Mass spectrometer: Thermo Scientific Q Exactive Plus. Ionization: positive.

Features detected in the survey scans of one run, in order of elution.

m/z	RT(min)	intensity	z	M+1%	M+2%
834.6142	14.41	2.7e6	1	45	13
426.3243	14.41	1.8e6	2	52	-
646.4155	14.41	1.1e6	1	42	-
428.8021	14.41	1.0e6	2	43	-
417.8111	14.41	8.2e5	-	-	-
520.3762	14.41	4.3e5	2	48	-
482.3686	14.42	3.0e6	-	-	-
242.2480	14.42	6.5e5	-	-	-
317.2065	14.42	6.0e5	-	-	-
487.3240	14.42	3.9e5	-	-	-
790.5884	14.44	3.6e6	1	47	13
602.3898	14.44	1.2e6	1	38	-
513.3875	14.44	8.2e5	2	57	-
383.2769	14.44	7.6e5	-	-	-
447.3299	14.44	4.4e5	2	41	-
438.3427	14.46	2.5e6	1	22	-
558.3636	14.48	1.6e6	1	30	-
275.2584	14.48	1.3e6	-	-	-
297.2403	14.48	1.2e6	1	16	-
334.2954	14.48	1.2e6	-	-	-
751.5178	14.48	7.4e5	1	39	-
420.2146	14.48	6.9e5	1	25	-
563.3192	14.48	5.1e5	-	-	-
82.9504	14.48	4.0e5	-	-	-
656.4942	14.49	4.6e5	1	39	-
707.4914	14.50	1.9e6	1	39	-
394.3165	14.50	9.8e5	1	25	-
452.3581	14.50	5.5e5	1	28	-
484.4724	14.50	5.4e5	1	33	-
540.4104	14.52	7.0e5	-	-	-
674.4870	14.52	4.4e5	2	74	-
663.4648	14.53	1.7e6	1	35	-
514.3371	14.53	1.4e6	-	-	-
612.4678	14.53	9.5e5	-	-	-
519.2926	14.53	7.1e5	-	-	-
744.5460	14.53	4.7e5	1	64	-
846.5774	14.53	4.1e5	1	48	24
385.3465	14.53	4.0e5	1	25	-
496.3841	14.54	5.0e5	1	29	-
210.1852	14.54	3.9e5	-	-	-
448.3374	14.56	1.0e6	2	41	-
326.3053	14.56	4.0e5	-	-	-
619.4388	14.57	2.7e6	1	36	-
568.4419	14.57	1.4e6	1	36	-
482.8605	14.57	1.1e6	2	52	-
493.8516	14.57	1.0e6	2	55	-
700.5203	14.57	9.3e5	-	-	-
597.4572	14.57	6.4e5	1	36	-
628.4626	14.57	5.2e5	1	34	-
311.1641	14.57	5.0e5	-	-	-
964.7132	14.57	4.7e5	1	58	21
531.2738	14.58	2.0e6	1	35	-
576.3317	14.58	8.2e5	1	35	-
499.3714	14.58	4.2e5	2	74	-
834.6139	14.58	4.0e5	1	53	-
723.5409	14.58	3.9e5	-	-	-
575.4127	14.60	3.5e6	1	32	7
656.4940	14.60	1.4e6	1	40	-
584.4366	14.60	9.7e5	1	32	-
553.4308	14.60	9.3e5	1	28	-
598.4887	14.60	5.7e5	-	-	-
652.4740	14.60	4.6e5	2	93	-
490.3660	14.61	2.0e6	2	48	-
790.5884	14.61	7.5e5	1	51	-
630.4599	14.61	5.6e5	2	72	-
612.4679	14.62	2.5e6	1	35	-
746.5620	14.62	1.4e6	1	39	-
445.3676	14.62	9.1e5	1	31	-
492.8439	14.62	3.9e5	2	53	-
509.4045	14.64	1.2e6	1	29	-
540.4102	14.64	1.0e6	1	28	-
554.4625	14.64	6.6e5	1	31	-
702.5359	14.65	2.3e6	1	36	-
465.3785	14.66	2.0e6	1	32	-
256.2636	14.66	1.1e6	-	-	-
455.3453	14.66	5.8e5	2	66	-
724.0425	14.66	3.9e5	2	73	-
476.3506	14.68	1.4e6	2	54	-
510.4361	14.68	1.2e6	1	33	-
527.3845	14.68	8.3e5	2	63	-
608.4473	14.68	6.2e5	2	68	-
615.4867	14.69	2.3e6	1	26	-
496.3838	14.69	1.3e6	1	32	-
586.4338	14.69	6.9e5	2	75	-
521.3841	14.69	6.8e5	2	53	-
619.4384	14.69	6.5e5	-	-	-
529.3711	14.69	5.2e5	-	-	-
564.9228	14.69	4.9e5	-	-	-
467.8373	14.69	4.1e5	2	46	-
421.3522	14.70	2.1e6	1	24	-
466.4101	14.70	9.7e5	1	29	-
934.6667	14.70	6.5e5	1	49	-
478.8281	14.70	4.1e5	2	80	-
499.3712	14.71	1.2e6	2	50	-
584.4365	14.71	4.2e5	1	25	-
452.3580	14.73	8.2e5	1	23	-
485.3446	14.73	6.7e5	1	32	-
564.4210	14.73	6.6e5	1	22	-
477.3581	14.74	1.6e6	2	48	-
804.6037	14.74	5.2e5	-	-	-
475.3425	14.74	4.8e5	2	55	-
422.3838	14.74	4.4e5	1	28	-
399.3080	14.75	2.7e6	1	22	-
377.3261	14.75	2.1e6	1	23	-
760.5780	14.75	8.8e5	1	40	11
540.4101	14.75	6.5e5	1	31	-
436.3633	14.77	3.4e6	1	25	-
455.3452	14.77	1.4e6	2	47	-
441.3186	14.77	9.9e5	1	29	-
496.3843	14.78	9.0e5	-	-	-
464.3583	14.79	5.4e5	-	-	-
848.6306	14.79	5.1e5	1	48	15
392.3374	14.82	7.4e5	1	21	-
452.3585	14.82	7.0e5	-	-	-
542.4077	14.82	4.9e5	2	62	-
804.6043	14.84	7.2e5	1	43	14
333.3001	14.86	2.1e6	1	20	3
350.3267	14.86	1.6e6	1	20	-
760.5779	14.86	1.2e6	1	43	10
256.2637	14.86	4.5e5	1	15	-
355.2820	14.88	1.0e6	1	19	-
316.2849	14.88	2.1e6	1	17	-
716.5516	14.90	2.2e6	1	41	10
522.8724	14.91	7.4e5	2	58	-
511.8816	14.91	5.2e5	2	62	-
270.2793	14.93	5.9e5	1	21	-
519.3871	14.96	1.2e6	2	60	-
297.2791	14.96	1.2e6	-	-	-
633.4547	14.96	5.2e5	1	36	-
626.4839	14.99	4.8e5	1	35	-
659.4816	14.99	4.1e5	2	58	-
637.4683	14.99	4.1e5	2	67	-
505.3713	15.00	2.7e6	2	55	-
589.4286	15.00	1.0e6	1	34	7
556.4056	15.00	7.3e5	2	61	-
504.3637	15.02	7.4e5	2	54	-
582.4575	15.02	6.3e5	1	37	-
507.8492	15.02	5.0e5	2	55	-
369.2977	15.02	4.0e5	1	25	-
545.4021	15.03	1.5e6	1	29	6
313.2738	15.03	6.4e5	1	20	-
226.1803	15.03	4.4e5	-	-	-
330.3004	15.04	5.8e5	-	-	-
335.2557	15.04	3.9e5	-	-	-
538.4311	15.05	9.1e5	1	28	-
273.2578	15.05	4.2e5	-	-	-
501.3761	15.07	2.4e6	1	27	4
144.9822	15.07	1.9e6	-	-	-
615.4554	15.07	5.0e5	1	26	-
129.9876	15.07	5.0e5	-	-	-
698.4990	15.08	8.6e5	1	44	11
494.4053	15.09	7.8e5	1	29	-
593.4423	15.10	5.5e5	2	59	-
457.3502	15.12	1.8e6	1	27	4
484.3667	15.12	4.7e5	2	42	-
450.3792	15.15	4.0e5	1	31	-
462.3533	15.16	3.8e5	2	51	-
308.2949	15.20	8.6e5	1	21	-
571.4290	15.20	3.9e5	-	-	-
512.5033	15.26	3.1e6	1	37	6
384.3470	15.26	2.2e6	1	24	2
406.3290	15.26	1.7e6	1	26	4
408.3682	15.26	1.6e6	1	23	3
556.5300	15.26	1.1e6	1	36	8
338.3416	15.26	7.8e5	1	25	-
413.3236	15.26	6.0e5	1	24	-
391.3416	15.26	4.4e5	1	25	-
774.5938	15.26	4.1e5	1	43	11
445.3673	15.26	3.7e6	1	33	6
463.3778	15.26	1.6e6	1	35	6
730.5668	15.28	5.0e5	1	41	11
548.4076	15.29	7.1e5	2	55	-
549.4152	15.30	1.9e6	2	60	-
533.3842	15.30	4.7e5	2	53	-
534.3919	15.30	1.2e6	2	61	-
686.5408	15.30	6.6e5	1	41	-
642.5145	15.35	1.1e6	1	38	8
598.4884	15.39	1.1e6	-	-	-
144.9821	15.39	8.1e5	-	-	-
599.4919	15.41	4.0e5	-	-	-
554.4626	15.43	1.6e6	1	32	6
144.9822	15.48	6.1e5	-	-	-
510.4363	15.49	9.3e5	1	30	6
563.4133	15.66	6.3e5	2	64	-
578.4365	15.70	8.6e5	2	65	-
284.2949	15.75	1.3e6	1	19	2
592.4343	16.03	3.8e5	2	63	-
144.9823	16.16	4.6e5	-	-	-
607.4579	16.17	4.4e5	1	26	-
144.9822	16.68	3.9e5	-	-	-
636.4789	16.75	4.0e5	2	71	-
144.9822	16.84	5.4e5	-	-	-
460.4149	17.06	4.9e5	1	32	5
670.4677	17.19	4.3e5	1	41	8
144.9822	17.22	6.7e5	-	-	-
144.9822	17.36	7.1e5	-	-	-
144.9822	17.69	8.8e5	-	-	-
146.9804	17.77	4.4e5	-	-	-
144.9822	17.77	9.5e5	-	-	-
144.9822	17.81	9.9e5	-	-	-
146.9804	17.81	4.6e5	-	-	-
146.9803	17.91	4.2e5	-	-	-
144.9821	17.95	1.3e6	-	-	-
123.0803	18.01	1.1e6	-	-	-
128.1069	18.01	9.3e5	-	-	-
122.0963	18.02	3.1e6	1	8	-
107.9668	18.02	1.5e6	-	-	-
90.9765	18.04	1.7e6	-	-	-
128.1433	18.05	3.7e6	-	-	-
265.9626	18.05	2.6e6	-	-	-
129.9875	18.05	2.1e6	-	-	-
80.9481	18.05	1.4e6	-	-	-
90.0913	18.05	1.2e6	-	-	-
194.1175	18.05	1.2e6	-	-	-
104.0706	18.05	7.4e5	-	-	-
87.0441	18.05	6.8e5	-	-	-
540.5344	18.05	5.7e5	1	38	-
104.1069	18.05	5.6e5	-	-	-
243.9418	18.05	4.9e5	-	-	-
142.1590	18.06	3.5e6	1	10	-
102.1277	18.06	3.1e6	-	-	-
224.1280	18.06	2.6e6	1	12	-
86.0601	18.06	1.5e6	-	-	-
274.2738	18.06	1.4e6	-	-	-
140.0680	18.06	1.2e6	-	-	-
238.9071	18.06	8.3e5	-	-	-
108.0807	18.06	5.6e5	-	-	-
304.8939	18.06	5.2e5	-	-	-
138.0912	18.06	5.2e5	-	-	-
139.0501	18.06	4.8e5	-	-	-
812.5631	18.06	4.5e5	-	-	-
156.1383	18.06	4.3e5	-	-	-
222.1124	18.06	4.2e5	-	-	-
92.0367	18.08	2.9e6	-	-	-
138.9951	18.08	1.8e6	-	-	-
181.9880	18.08	1.4e6	-	-	-
140.9955	18.08	9.1e5	-	-	-
94.0449	18.08	8.9e5	-	-	-
143.9587	18.08	8.7e5	-	-	-
140.9614	18.08	8.2e5	-	-	-
143.9807	18.08	5.9e5	-	-	-
209.9457	18.08	4.6e5	-	-	-
151.0350	18.08	3.9e5	-	-	-
226.0119	18.08	3.9e5	-	-	-
98.0134	18.09	3.8e6	-	-	-
100.5098	18.09	3.6e6	-	-	-
163.9903	18.09	3.3e6	-	-	-
111.5217	18.09	3.1e6	-	-	-
90.5067	18.09	2.7e6	-	-	-
110.5216	18.09	2.7e6	-	-	-
205.0169	18.09	2.4e6	-	-	-
207.0173	18.09	2.3e6	-	-	-
223.9881	18.09	2.2e6	-	-	-
120.0253	18.09	2.1e6	-	-	-
165.9907	18.09	2.1e6	-	-	-
109.0222	18.09	1.9e6	-	-	-
113.0165	18.09	1.8e6	-	-	-
112.9666	18.09	1.7e6	-	-	-
97.9686	18.09	1.6e6	-	-	-
90.5257	18.09	1.6e6	-	-	-
97.5142	18.09	1.6e6	1	11	-
98.9611	18.09	1.3e6	-	-	-
131.5333	18.09	1.1e6	-	-	-
91.5044	18.09	1.1e6	-	-	-
153.9931	18.09	9.6e5	-	-	-
112.5194	18.09	9.3e5	-	-	-
102.0337	18.09	8.6e5	-	-	-
209.0127	18.09	8.3e5	-	-	-
89.0082	18.09	8.1e5	-	-	-
167.9862	18.09	7.3e5	-	-	-
121.0230	18.09	7.0e5	-	-	-
111.5188	18.09	6.7e5	-	-	-
110.5201	18.09	5.9e5	-	-	-
116.9717	18.09	5.9e5	-	-	-
101.5086	18.09	5.7e5	-	-	-
100.9566	18.09	5.1e5	-	-	-
110.5184	18.09	5.0e5	-	-	-
181.0142	18.09	4.9e5	-	-	-
195.9931	18.09	4.7e5	-	-	-
88.5089	18.09	4.1e5	-	-	-
125.9720	18.09	4.0e5	-	-	-
132.5310	18.09	3.9e5	-	-	-
112.5179	18.09	3.9e5	-	-	-
178.9905	18.09	3.9e5	-	-	-
108.5173	18.10	1.9e6	-	-	-
117.9593	18.10	1.2e6	-	-	-
107.5171	18.10	4.8e5	-	-	-
99.0121	18.10	4.8e5	-	-	-
172.9562	18.11	1.2e6	-	-	-
174.9566	18.11	4.3e5	-	-	-
92.0367	18.13	3.1e6	1	6	-
109.5151	18.13	7.5e5	-	-	-
158.9859	18.13	6.2e5	-	-	-
137.9872	18.13	5.4e5	-	-	-
84.0808	18.18	2.4e6	-	-	-
169.9771	18.19	4.3e5	-	-	-
200.9953	18.24	6.7e5	-	-	-
199.9875	18.29	7.8e5	-	-	-
158.0027	18.31	4.6e5	-	-	-
158.9611	18.32	2.0e6	-	-	-
158.9611	18.38	2.2e6	-	-	-
158.9611	18.46	2.4e6	-	-	-
98.5118	18.58	3.8e6	-	-	-
118.0860	18.58	2.6e6	-	-	-
88.0756	18.71	9.8e5	-	-	-
158.9612	18.76	2.2e6	-	-	-
110.0199	18.76	1.3e6	-	-	-
88.0756	18.98	1.3e6	-	-	-
118.0860	18.99	3.0e6	-	-	-
158.9611	19.04	1.8e6	-	-	-
118.0860	19.05	3.0e6	-	-	-
88.0756	19.05	1.4e6	-	-	-
158.9611	19.09	1.8e6	-	-	-
118.0860	19.26	3.0e6	-	-	-
88.0756	19.35	1.5e6	-	-	-
88.0756	19.49	1.6e6	-	-	-
158.9611	19.54	1.5e6	-	-	-
158.9611	19.58	1.5e6	-	-	-
88.0756	19.58	1.6e6	-	-	-
88.0756	19.81	1.7e6	-	-	-
